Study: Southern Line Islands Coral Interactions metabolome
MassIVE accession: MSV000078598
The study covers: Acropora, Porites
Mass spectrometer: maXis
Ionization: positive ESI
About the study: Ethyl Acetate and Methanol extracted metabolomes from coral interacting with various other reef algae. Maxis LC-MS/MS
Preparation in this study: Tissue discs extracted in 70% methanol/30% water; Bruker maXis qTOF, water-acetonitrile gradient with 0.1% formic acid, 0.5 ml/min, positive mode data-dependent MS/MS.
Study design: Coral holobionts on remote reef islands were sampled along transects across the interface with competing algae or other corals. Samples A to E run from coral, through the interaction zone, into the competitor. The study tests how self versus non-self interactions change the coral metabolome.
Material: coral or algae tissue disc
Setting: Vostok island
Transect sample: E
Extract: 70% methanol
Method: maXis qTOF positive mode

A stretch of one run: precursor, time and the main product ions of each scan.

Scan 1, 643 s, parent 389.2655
107.048 348
113.061 341
121.097 410
153.054 372
163.069 348
181.234 449
191.066 310
209.013 317
217.118 364
239.123 333
263.100 325
263.163 310
291.240 333
304.270 325
315.156 395
331.193 356
333.172 387
333.203 449
335.181 333
341.198 317
386.269 341
387.235 999

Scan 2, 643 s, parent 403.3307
108.082 655
123.085 578
130.153 578
132.981 624
133.080 718
145.107 749
153.098 733
181.083 562
189.085 749
191.080 749
229.104 718
245.150 702
247.174 671
275.128 718
275.200 843
277.142 624
309.097 578
331.210 578
344.249 624
345.202 578
349.167 687
401.300 999

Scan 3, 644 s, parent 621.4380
123.080 346
131.090 313
158.963 593
216.926 999
218.278 480
226.953 926
268.304 353
277.178 533
309.164 506
347.380 320
367.110 426
435.201 333
449.370 353
463.320 340
495.300 373
552.346 420
554.854 366
559.459 373
596.378 313
619.400 606
619.488 420
619.532 340

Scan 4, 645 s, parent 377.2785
128.112 599
158.957 458
161.024 505
165.876 470
179.064 447
179.101 482
193.078 470
196.108 681
205.077 482
222.120 435
232.138 646
265.104 423
289.184 494
301.169 447
307.132 494
311.143 435
315.183 447
316.272 447
317.193 494
323.155 447
361.247 517
375.241 999

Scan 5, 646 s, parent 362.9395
53.010 141
123.040 200
158.964 674
159.970 125
165.083 193
173.105 113
181.085 172
202.220 115
203.101 120
226.949 782
235.137 122
237.131 205
244.875 137
251.121 115
253.141 210
302.205 127
348.192 122
360.253 236
361.159 226
361.197 219
361.228 570
361.268 999

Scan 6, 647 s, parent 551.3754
109.102 528
111.117 471
125.136 519
141.126 500
203.121 548
214.979 461
226.247 701
265.143 471
282.312 980
287.332 538
314.021 538
335.150 519
425.246 451
464.518 999
481.271 576
488.429 451
500.499 538
518.559 836
548.357 644
548.573 730
549.289 672
549.356 730

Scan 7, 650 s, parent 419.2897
97.063 413
123.041 403
133.100 413
137.058 442
161.087 528
191.107 403
192.110 432
196.064 432
217.054 452
226.949 634
265.145 663
282.047 519
299.879 403
307.144 423
317.215 432
318.212 480
345.239 634
359.240 471
360.307 519
362.214 471
362.244 452
417.256 999

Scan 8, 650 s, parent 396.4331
111.085 69
112.108 59
123.116 58
132.995 51
144.136 97
154.164 57
158.156 66
172.169 999
173.172 153
179.067 51
180.065 52
181.086 86
193.083 58
200.198 99
238.109 55
259.147 54
280.302 56
296.289 54
329.181 61
332.192 51
393.233 50
394.263 51

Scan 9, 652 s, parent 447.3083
90.979 254
123.040 572
151.112 260
169.050 254
178.986 306
187.141 289
220.185 312
235.121 433
237.123 300
242.106 283
245.076 295
263.163 271
307.148 271
319.191 295
343.231 277
345.255 260
353.226 266
390.304 266
401.329 260
445.268 497
445.325 999
445.369 884

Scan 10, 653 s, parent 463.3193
91.124 290
151.078 212
177.086 236
191.142 212
214.254 231
237.146 433
242.281 271
245.138 226
277.175 251
303.143 256
320.237 295
341.246 266
343.286 221
389.288 231
395.276 241
405.194 216
415.163 231
447.212 221
461.265 999
461.334 581
461.364 467
461.775 246

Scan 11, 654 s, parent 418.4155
95.085 721
108.078 847
115.074 611
123.043 999
125.062 777
134.103 569
151.038 555
179.095 569
185.115 611
219.101 555
251.088 583
275.216 652
288.133 583
293.134 555
294.137 721
305.221 597
319.150 597
331.267 555
347.224 569
363.248 680
416.213 791
416.275 680

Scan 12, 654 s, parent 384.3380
97.065 474
111.040 538
120.985 538
121.059 487
128.061 717
135.078 999
141.131 448
163.112 615
196.108 577
200.112 589
223.107 551
238.118 577
251.123 487
255.151 525
269.135 538
287.168 461
313.257 474
319.182 436
325.202 436
328.228 474
382.234 512
382.339 564

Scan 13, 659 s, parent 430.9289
90.976 507
132.985 328
137.065 365
158.964 999
165.048 335
165.098 388
167.112 358
173.019 350
191.178 343
226.951 693
261.136 425
275.160 417
281.298 365
361.188 321
361.225 335
371.281 365
373.236 358
374.229 432
377.226 343
388.293 321
429.226 380
429.323 492

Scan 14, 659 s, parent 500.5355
132.135 119
158.963 999
159.975 175
165.091 135
172.119 146
184.173 146
193.085 132
213.104 138
226.951 517
254.280 122
313.186 127
331.256 122
430.306 130
431.347 162
443.343 183
457.280 260
460.662 125
471.369 130
482.256 125
497.568 790
498.498 241
498.550 209

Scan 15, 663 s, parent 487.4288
118.921 522
123.045 405
130.166 522
158.963 918
193.085 477
208.067 396
225.901 396
262.099 405
321.241 396
329.126 396
343.215 468
353.243 423
356.318 468
387.269 441
395.263 486
429.335 459
430.257 549
431.240 594
431.364 495
485.281 612
485.355 477
485.398 999

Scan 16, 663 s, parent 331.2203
87.999 615
93.075 999
121.103 826
135.080 768
137.093 653
153.090 672
173.046 672
188.081 768
194.084 557
202.116 692
202.158 768
225.115 711
234.132 692
234.193 596
240.266 653
252.762 672
263.115 749
265.098 865
288.167 903
290.157 788
304.846 961
329.202 557

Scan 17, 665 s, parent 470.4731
116.051 548
116.069 469
163.149 256
172.115 287
208.084 199
223.198 212
247.126 230
268.315 203
280.018 261
280.299 300
281.155 212
298.311 447
340.190 203
340.317 999
341.324 217
358.328 800
367.189 248
392.149 243
403.279 203
403.315 305
467.539 521
468.539 265

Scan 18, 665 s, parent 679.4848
135.995 533
158.970 418
178.087 434
226.946 999
270.976 541
308.127 369
341.101 369
348.849 483
351.225 508
385.884 377
389.238 713
465.231 385
469.301 369
473.275 385
476.881 410
496.344 377
519.266 418
548.834 434
552.343 385
617.454 385
663.430 557
677.312 393

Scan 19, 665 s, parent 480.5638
137.128 546
144.142 558
149.134 616
151.148 616
216.953 569
217.065 558
237.107 848
254.276 546
256.259 999
258.275 558
275.160 906
276.098 616
276.244 534
352.192 546
375.253 534
403.207 569
406.254 558
413.269 569
436.496 534
449.242 767
478.320 616
478.353 813

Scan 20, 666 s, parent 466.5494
121.059 374
123.113 352
135.006 331
192.181 381
228.209 395
242.176 316
280.292 625
293.174 331
309.187 402
317.171 331
331.107 359
337.190 366
340.323 568
353.193 338
358.328 309
364.136 359
407.229 402
434.265 331
451.239 323
463.306 525
464.300 999
464.522 331

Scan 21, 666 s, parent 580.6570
158.966 463
181.087 345
226.950 453
241.281 278
243.944 330
245.108 252
254.281 556
256.255 273
261.104 268
282.312 577
372.232 268
433.304 247
479.536 278
492.285 268
492.546 679
521.595 366
536.586 335
537.574 340
550.327 407
569.532 324
577.361 360
578.615 999

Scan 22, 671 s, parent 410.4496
99.082 701
115.089 858
137.094 684
140.145 964
158.156 719
168.174 736
172.178 719
179.062 771
180.140 823
186.189 999
205.039 684
209.075 754
245.213 684
255.174 719
265.102 701
271.191 788
273.111 771
293.166 754
299.112 736
356.161 736
384.164 911
408.354 806

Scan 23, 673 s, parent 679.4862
131.007 595
154.059 516
167.109 606
179.149 561
226.947 999
239.153 505
258.281 550
270.966 561
279.156 561
350.278 617
375.256 583
380.201 527
409.172 527
424.438 785
447.899 550
522.582 516
529.324 662
608.395 819
663.447 785
677.432 920
677.495 696
677.934 898

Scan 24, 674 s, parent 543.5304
123.087 553
159.127 517
170.006 553
188.982 811
207.174 553
226.948 553
275.159 893
287.308 541
289.123 564
299.176 541
307.233 705
345.212 529
350.806 553
433.391 611
445.360 823
459.382 529
485.401 999
497.324 646
541.281 846
541.480 717
541.495 682
541.510 611

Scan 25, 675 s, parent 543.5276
132.989 919
162.098 934
173.069 806
178.994 919
209.086 741
221.144 806
231.088 822
237.107 774
244.105 741
250.109 757
255.282 822
262.223 789
287.307 725
303.150 838
330.129 709
351.814 709
446.254 774
447.339 741
459.328 709
540.595 999
540.832 902
541.257 774

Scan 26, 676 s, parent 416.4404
96.085 792
107.090 999
164.076 689
184.059 706
189.042 672
195.174 706
197.777 827
207.102 844
209.078 810
229.172 792
260.158 775
277.146 758
302.143 758
307.145 706
313.174 689
319.152 706
351.209 775
357.315 758
359.214 775
371.239 706
373.180 741
381.221 792

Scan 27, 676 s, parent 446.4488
123.045 580
158.963 494
165.085 494
175.950 526
179.106 472
206.896 462
215.080 516
231.101 601
239.125 516
277.203 472
291.217 516
327.263 559
329.222 472
345.189 999
345.237 462
359.278 483
361.262 472
389.258 644
429.248 730
431.490 505
444.303 559
444.350 494

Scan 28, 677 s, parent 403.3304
80.973 713
123.038 726
123.082 583
136.111 519
151.008 636
153.057 558
165.087 583
197.073 532
210.141 506
255.171 713
265.139 519
269.000 583
271.142 519
301.168 558
303.192 999
317.149 700
329.198 610
349.164 558
359.139 571
385.212 519
401.264 596
401.310 946

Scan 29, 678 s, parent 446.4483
128.954 359
134.069 359
137.061 381
149.098 343
153.090 450
158.965 999
163.066 359
173.022 419
193.060 397
231.097 343
235.096 343
251.135 343
275.131 381
291.154 351
357.258 343
377.262 359
379.186 389
387.296 419
399.230 519
427.199 404
444.279 359
444.316 504

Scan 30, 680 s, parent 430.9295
90.980 91
110.069 81
151.110 83
158.935 76
158.964 817
183.092 85
189.002 93
209.078 91
226.951 999
227.024 74
250.177 76
272.132 78
279.163 117
296.159 85
343.230 103
371.282 76
393.863 79
429.220 98
429.292 164
429.327 259
429.342 127
429.355 215

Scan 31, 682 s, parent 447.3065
90.987 348
102.092 247
178.993 297
194.093 247
221.118 264
233.114 247
235.144 292
239.231 258
259.032 264
277.164 281
327.164 292
351.216 297
358.256 247
360.324 275
366.128 320
381.186 264
400.234 281
431.300 297
445.265 623
445.272 640
445.330 999
445.355 752

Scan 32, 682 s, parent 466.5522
119.090 500
123.041 451
125.053 471
145.077 471
155.104 403
158.970 413
201.113 451
225.080 394
244.108 422
251.126 451
270.136 394
277.169 403
279.161 413
309.169 422
355.155 422
368.676 422
405.247 596
406.346 451
408.201 432
463.338 403
463.775 442
464.300 999

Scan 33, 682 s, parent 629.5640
123.048 571
159.973 464
165.158 428
191.151 419
195.168 393
226.952 936
253.137 437
333.206 383
365.233 419
431.296 464
438.864 383
441.319 401
531.413 428
559.577 410
563.345 500
566.349 410
579.493 437
597.322 410
625.596 393
627.427 464
627.518 999
627.923 705

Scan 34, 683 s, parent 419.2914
122.067 382
125.091 375
142.058 382
158.973 382
182.942 359
193.082 578
203.099 320
215.138 382
237.112 367
238.163 359
261.145 343
302.183 523
331.217 336
359.205 625
371.267 343
373.241 398
401.241 445
416.434 460
417.260 875
417.295 578
417.379 414
417.429 999

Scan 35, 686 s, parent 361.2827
90.975 844
109.102 381
113.058 663
158.964 999
175.123 427
177.056 345
177.088 490
183.041 436
183.831 400
220.102 336
252.127 390
254.985 345
260.870 336
266.153 336
268.297 345
292.171 345
303.152 381
303.192 481
303.232 363
359.186 390
359.228 354
359.256 481

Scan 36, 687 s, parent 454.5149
90.996 202
123.040 198
165.098 211
168.145 251
170.153 220
180.989 216
202.211 198
205.870 198
226.250 928
230.248 510
231.256 321
240.262 308
245.165 211
254.281 999
258.277 493
259.300 207
267.117 211
301.186 202
319.243 225
361.251 225
385.163 317
436.491 642

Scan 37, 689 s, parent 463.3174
127.040 478
158.961 478
195.107 411
205.135 462
218.088 395
223.137 470
225.118 420
226.165 395
237.106 512
291.237 395
292.243 411
317.064 453
322.163 428
373.221 403
373.278 395
375.290 588
377.232 487
393.264 420
403.317 395
461.273 781
461.324 655
461.364 999

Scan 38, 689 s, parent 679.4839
162.113 296
226.951 385
270.975 536
271.115 279
295.153 279
342.019 301
346.195 290
432.284 290
495.271 357
551.330 815
552.332 391
568.335 296
607.392 999
609.496 285
612.544 329
639.300 380
663.451 419
664.455 715
676.540 368
677.425 748
677.556 380
677.959 313

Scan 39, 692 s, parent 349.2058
125.023 588
137.091 500
137.130 661
143.105 588
151.082 705
193.083 588
203.104 646
225.180 735
231.057 602
243.119 558
259.166 573
261.182 602
283.151 794
287.201 529
289.138 544
291.124 764
291.154 617
291.226 617
331.213 529
347.144 602
347.177 999
347.246 617

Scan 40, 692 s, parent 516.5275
106.952 534
108.953 312
151.117 312
158.964 999
181.086 354
191.132 326
226.947 847
261.101 368
263.190 285
285.134 285
314.167 319
343.260 347
345.128 291
352.186 396
363.165 285
375.721 340
447.182 305
449.222 347
458.296 305
482.707 506
514.400 382
514.531 805

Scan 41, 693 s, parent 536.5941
181.089 327
193.084 425
217.184 333
221.154 320
233.112 320
245.111 320
251.089 300
277.170 398
282.312 588
283.320 300
284.297 999
285.344 300
307.152 307
424.439 327
495.259 588
522.558 320
533.327 372
533.402 425
533.583 313
533.756 346
534.561 568
534.805 320

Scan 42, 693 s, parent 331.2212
91.072 711
123.036 807
146.096 307
155.068 538
155.101 749
183.102 768
187.123 634
203.098 730
240.271 615
251.124 634
252.758 826
259.802 595
261.136 730
269.895 999
273.037 404
291.045 634
304.695 653
313.182 692
314.172 461
325.046 269
326.987 595
329.184 595

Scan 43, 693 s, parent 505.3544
123.045 531
139.010 365
155.108 468
210.078 404
223.088 365
231.002 365
256.276 365
267.032 388
279.152 412
284.286 388
301.199 381
314.179 388
333.283 412
347.178 373
375.252 381
389.273 436
420.461 381
503.288 745
503.306 999
503.319 547
503.351 904
503.403 896

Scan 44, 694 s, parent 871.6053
158.962 522
195.130 300
206.125 294
209.075 287
211.115 431
212.111 600
213.112 842
213.136 490
215.123 999
226.951 366
242.910 327
337.200 340
405.211 287
430.901 372
435.215 313
463.866 287
465.217 307
498.891 287
522.591 333
673.308 307
685.423 372
868.710 366

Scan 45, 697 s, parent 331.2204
119.083 999
149.132 848
159.118 603
197.010 490
199.127 885
205.126 980
242.158 791
261.108 772
275.117 584
290.055 810
329.149 603
329.187 471

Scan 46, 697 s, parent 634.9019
140.958 62
153.095 60
158.963 295
175.028 71
181.126 79
213.107 68
226.951 999
240.967 63
253.142 101
282.331 63
294.933 81
337.200 60
426.336 63
543.417 62
561.441 68
570.357 62
574.843 75
594.929 104
603.382 75
614.739 60
631.541 69
633.393 83

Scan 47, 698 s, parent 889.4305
158.964 347
225.107 255
225.135 89
226.950 999
227.142 102
227.162 120
227.953 96
228.153 144
229.136 205
229.170 94
231.123 144
257.084 100
363.184 89
396.244 89
430.923 124
434.284 96
451.287 102
522.585 113
552.376 96
556.880 105
589.529 92
887.667 212

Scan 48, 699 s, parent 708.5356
184.953 320
226.224 255
226.952 820
379.997 244
395.216 288
430.924 353
439.881 244
447.895 375
495.257 331
498.912 271
507.301 261
551.326 489
583.870 244
607.392 999
608.393 396
623.212 250
663.456 396
664.120 239
664.449 288
665.433 375
705.597 277
706.409 244

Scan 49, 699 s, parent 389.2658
114.064 774
119.086 693
136.054 613
163.143 613
190.096 596
238.167 693
260.983 887
263.084 645
275.128 580
275.157 790
303.241 774
323.185 725
331.151 709
332.795 693
342.214 693
344.216 580
371.225 725
372.365 628
386.829 999
387.193 919
387.228 870
387.272 580

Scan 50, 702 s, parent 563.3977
158.964 333
221.064 62
226.950 999
227.952 62
256.265 64
262.261 62
265.144 61
276.118 62
282.315 213
284.293 130
349.266 62
361.967 66
362.928 147
377.188 64
457.391 62
497.320 67
506.556 70
510.568 99
515.455 70
561.324 109
561.364 173
561.458 77

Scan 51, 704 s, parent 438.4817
138.090 594
173.134 607
200.122 621
214.236 729
228.231 540
245.196 661
263.125 581
266.175 554
268.127 554
273.234 634
276.121 688
279.768 675
290.150 581
313.338 581
327.157 567
339.156 567
371.160 810
372.215 648
378.263 999
435.196 567
436.313 729
436.443 554

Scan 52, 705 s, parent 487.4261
157.096 440
177.011 342
226.950 503
235.131 321
237.103 496
259.098 314
261.152 377
276.170 363
277.182 405
291.073 321
299.913 300
305.167 489
311.147 307
385.298 314
417.301 321
421.295 363
430.384 335
471.386 363
485.284 999
485.330 496
485.369 412
485.397 818

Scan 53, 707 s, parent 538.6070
123.042 331
149.054 315
177.087 248
195.093 309
225.219 271
238.249 254
254.283 806
267.114 243
267.234 304
282.308 359
295.199 259
299.186 298
307.303 265
311.933 243
320.185 248
335.183 243
433.345 243
479.253 287
493.557 331
535.298 375
535.619 414
536.580 999

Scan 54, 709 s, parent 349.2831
106.074 233
109.096 216
121.101 278
123.079 999
132.099 339
133.100 250
135.083 289
137.098 233
139.112 239
153.127 233
165.083 316
171.038 205
179.146 649
180.161 205
183.103 239
195.054 211
291.185 244
293.205 738
293.235 233
295.217 250
332.232 333
347.200 477

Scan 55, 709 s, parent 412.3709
97.103 626
111.042 566
111.121 542
116.049 481
121.066 590
124.087 554
127.143 566
132.990 650
162.133 614
163.115 481
165.165 530
179.070 626
193.190 662
224.092 481
278.117 542
285.104 481
297.091 711
299.167 578
341.187 542
371.221 506
410.283 506
410.437 999

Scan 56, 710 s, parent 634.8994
114.093 67
158.965 279
195.100 63
202.161 78
226.950 999
229.957 64
231.030 67
294.931 102
347.231 62
362.926 193
363.131 62
427.697 63
447.373 79
462.099 60
497.281 68
522.588 70
543.546 60
631.482 60
631.560 85
632.455 66
632.543 93
633.376 99

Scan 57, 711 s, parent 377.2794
104.115 431
107.085 399
123.054 463
123.076 420
157.083 547
178.979 547
199.051 463
207.141 442
221.131 473
261.156 420
266.048 463
273.179 420
291.151 494
317.204 799
318.209 420
319.191 463
333.204 442
359.254 420
361.165 410
375.233 999
375.243 662
375.308 547

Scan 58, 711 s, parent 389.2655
153.088 409
179.067 440
181.043 409
193.079 519
208.078 430
215.114 380
217.153 380
239.104 449
249.186 470
261.144 440
264.130 430
273.114 409
283.144 400
287.151 409
293.230 449
301.163 440
302.183 409
321.134 999
333.162 609
333.208 819
387.232 799
387.281 400

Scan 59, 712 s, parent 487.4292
130.086 632
158.960 586
168.091 666
213.110 643
216.924 666
264.127 551
285.161 574
343.175 563
345.242 609
403.319 586
417.322 574
421.226 862
425.227 551
429.262 735
429.301 815
430.302 563
485.292 942
485.307 620
485.323 884
485.356 793
485.402 999
485.803 655

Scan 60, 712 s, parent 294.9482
64.020 455
86.936 410
90.975 339
123.038 357
138.060 437
158.962 999
162.049 392
164.115 410
165.047 401
178.117 366
183.060 392
195.137 357
196.100 749
221.121 410
226.949 749
235.127 366
237.113 401
253.148 428
279.232 366
293.148 490
293.179 428
293.216 473
